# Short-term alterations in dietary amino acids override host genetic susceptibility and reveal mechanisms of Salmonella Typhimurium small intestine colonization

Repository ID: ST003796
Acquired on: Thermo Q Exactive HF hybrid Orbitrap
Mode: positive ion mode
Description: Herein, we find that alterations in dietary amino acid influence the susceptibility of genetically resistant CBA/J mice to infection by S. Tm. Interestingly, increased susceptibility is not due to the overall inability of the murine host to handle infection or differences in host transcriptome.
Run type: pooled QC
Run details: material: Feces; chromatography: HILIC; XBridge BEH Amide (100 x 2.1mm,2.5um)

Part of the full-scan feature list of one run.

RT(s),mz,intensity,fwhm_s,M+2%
92,509.287,4.4e5,3,-
92,548.325,3.2e6,4,-
92,534.346,2.8e6,3,8
92,86.823,2.8e6,4,-
92,598.432,2.1e6,4,-
92,86.824,1.5e6,4,-
92,612.410,1.3e6,3,-
92,510.355,1.3e6,4,-
92,518.324,1.2e6,2,-
92,459.128,1.2e6,4,-
92,517.321,1.2e6,1,-
92,640.405,1.0e6,3,-
92,468.263,8.3e5,4,-
92,342.300,8.2e5,3,-
92,485.287,7.8e5,3,-
92,569.343,7.6e5,5,-
92,343.295,7.3e5,3,-
92,377.209,7.2e5,4,-
92,494.347,6.1e5,3,-
92,429.373,5.5e5,4,-
92,355.263,5.2e5,3,-
92,144.982,5.2e5,3,-
92,87.074,5.2e5,3,-
92,184.073,5.0e5,4,-
92,300.290,5.0e5,3,-
92,416.228,4.7e5,4,-
92,562.304,4.7e5,4,-
92,375.329,4.6e5,3,-
92,495.327,4.6e5,3,-
92,442.352,4.4e5,3,-
92,375.193,4.2e5,4,-
92,497.293,3.9e5,3,-
93,482.324,2.1e6,4,-
93,484.363,2.1e6,3,-
93,562.341,1.6e6,3,-
93,170.118,1.4e6,3,-
93,430.316,1.1e6,3,-
93,436.378,1.1e6,3,-
93,346.292,9.2e5,4,-
93,530.314,8.7e5,3,-
93,345.665,7.8e5,3,-
93,348.943,7.8e5,3,-
93,542.324,7.0e5,4,-
93,470.384,6.7e5,3,-
93,364.320,6.5e5,2,-
93,468.308,6.3e5,4,-
93,386.326,6.2e5,4,-
93,383.330,6.1e5,2,-
93,508.340,6.1e5,4,-
93,468.368,6.0e5,3,-
93,116.071,5.7e5,16,-
93,209.138,5.7e5,4,-
93,489.139,5.6e5,4,-
93,344.280,5.5e5,4,-
93,412.306,5.1e5,4,-
93,578.336,4.9e5,5,-
93,458.347,4.9e5,4,-
93,546.345,4.9e5,4,-
93,285.206,4.6e5,3,-
93,272.258,4.5e5,3,-
93,581.285,4.4e5,3,-
93,467.276,4.4e5,2,-
93,626.390,4.2e5,3,-
93,291.195,4.1e5,4,-
93,336.290,3.9e5,3,-
93,540.335,3.9e5,3,-
93,478.293,1.3e6,4,-
93,591.318,1.2e6,4,-
93,171.138,1.0e6,3,-
93,454.292,1.0e6,4,-
93,466.316,8.5e5,3,-
93,428.210,7.9e5,3,-
93,189.149,7.7e5,4,-
93,223.154,7.0e5,4,-
93,587.373,6.2e5,4,-
93,188.128,5.6e5,3,-
93,700.337,5.3e5,4,-
93,570.346,5.2e5,3,-
93,598.420,5.0e5,2,-
93,548.371,4.5e5,5,-
93,345.658,4.1e5,3,-
93,593.333,2.3e6,5,-
93,568.340,2.2e6,4,-
93,494.324,1.4e6,4,-
93,599.435,8.3e5,3,-
93,575.336,8.1e5,4,-
93,306.243,8.1e5,4,-
93,546.356,7.5e5,4,-
93,480.332,6.9e5,4,-
93,114.091,6.8e5,4,-
93,517.302,5.9e5,4,-
93,418.331,5.6e5,4,-
93,614.317,5.1e5,3,-
93,518.314,5.0e5,4,-
93,246.152,4.2e5,3,-
94,534.309,2.9e6,5,18
94,544.340,2.8e6,4,-
94,529.294,1.5e6,4,-
94,536.325,1.4e6,4,37
94,439.318,7.5e5,3,-
94,428.301,7.4e5,3,-
94,648.374,6.1e5,4,-
94,571.341,5.1e5,3,-
94,410.290,4.6e5,4,-
94,85.029,4.0e5,4,-
94,614.426,6.0e5,4,-
94,382.259,5.6e5,4,-
94,88.076,5.3e5,7,-
94,605.333,5.3e5,4,-
94,502.310,2.0e6,4,-
94,997.585,1.8e6,4,-
94,573.357,1.0e6,5,-
94,91.055,4.7e5,6,-
94,400.269,4.3e5,3,-
94,454.352,6.8e5,3,-
94,462.267,5.7e5,5,-
94,476.307,4.8e5,3,-
94,155.154,4.7e5,3,-
94,444.223,4.0e5,4,-
95,516.300,1.8e6,4,-
95,397.179,7.1e5,5,-
95,995.569,1.5e6,4,-
95,556.330,1.3e6,5,-
95,998.589,1.2e6,3,-
95,575.372,5.6e5,4,-
95,105.070,4.2e5,5,-
95,119.086,4.0e5,5,-
95,650.390,4.9e5,3,-
95,129.331,4.7e5,5,-
95,432.280,4.1e5,4,-
95,580.351,3.0e6,5,-
95,92.037,8.3e5,27,-
96,74.096,1.5e6,1,-
96,478.262,7.0e5,7,-
96,499.320,6.9e5,5,-
96,526.314,4.6e5,6,-
96,126.022,4.5e5,6,-
96,1016.626,4.5e5,4,-
96,996.573,6.4e5,6,-
96,402.285,5.5e5,4,-
96,1013.580,1.2e6,4,-
96,498.269,4.1e5,6,-
96,247.108,2.9e6,2,-
96,497.276,2.5e6,5,-
96,1030.606,4.5e5,5,-
97,1014.583,6.7e5,4,-
97,331.205,4.8e5,5,-
97,559.341,4.3e5,6,-
98,74.096,2.0e6,2,-
98,503.315,1.9e6,6,6
98,533.306,1.3e6,6,-
99,229.126,1.3e6,5,-
99,245.150,7.8e5,5,-
100,522.286,7.4e5,11,-
100,272.160,8.2e5,5,-
100,536.265,4.9e5,7,-
101,273.181,1.1e6,5,-
101,250.105,4.2e5,4,-
101,100.076,2.9e6,4,-
103,74.096,3.0e6,5,-
105,74.096,3.1e6,2,-
105,363.216,4.6e5,7,-
106,594.400,2.5e6,5,-
106,599.355,5.6e5,4,-
107,130.159,2.0e6,2,-
107,626.426,4.2e5,4,-
108,74.096,3.3e6,3,-
108,598.431,2.7e6,4,8
108,640.405,4.1e5,4,-
108,86.823,1.4e6,4,-
108,534.346,7.1e5,4,-
108,86.824,6.5e5,4,-
108,144.982,5.9e5,28,-
109,346.292,4.3e5,4,-
109,484.363,7.3e5,6,-
109,436.378,4.3e5,4,-
109,97.040,1.3e6,4,-
109,401.341,4.3e5,4,-
110,612.410,1.6e6,4,7
110,466.316,7.3e5,4,-
110,234.149,1.9e6,4,-
110,456.332,1.8e6,4,5
110,195.123,1.4e6,1,-
110,208.060,7.3e5,4,-
110,643.280,6.1e5,3,-
110,396.171,5.4e5,4,-
111,482.348,3.0e6,4,-
111,430.316,1.2e6,4,-
111,711.421,9.7e5,4,-
111,492.203,2.4e6,4,-
111,230.101,8.0e5,4,-
111,297.144,6.0e5,4,-
111,382.259,4.3e5,4,-
111,292.166,1.1e6,5,-
111,155.154,8.6e5,4,-
111,228.091,4.3e5,3,-
112,123.055,3.3e6,1,-
112,269.090,2.0e6,5,5
112,291.145,1.5e6,5,-
112,548.325,9.0e5,7,-
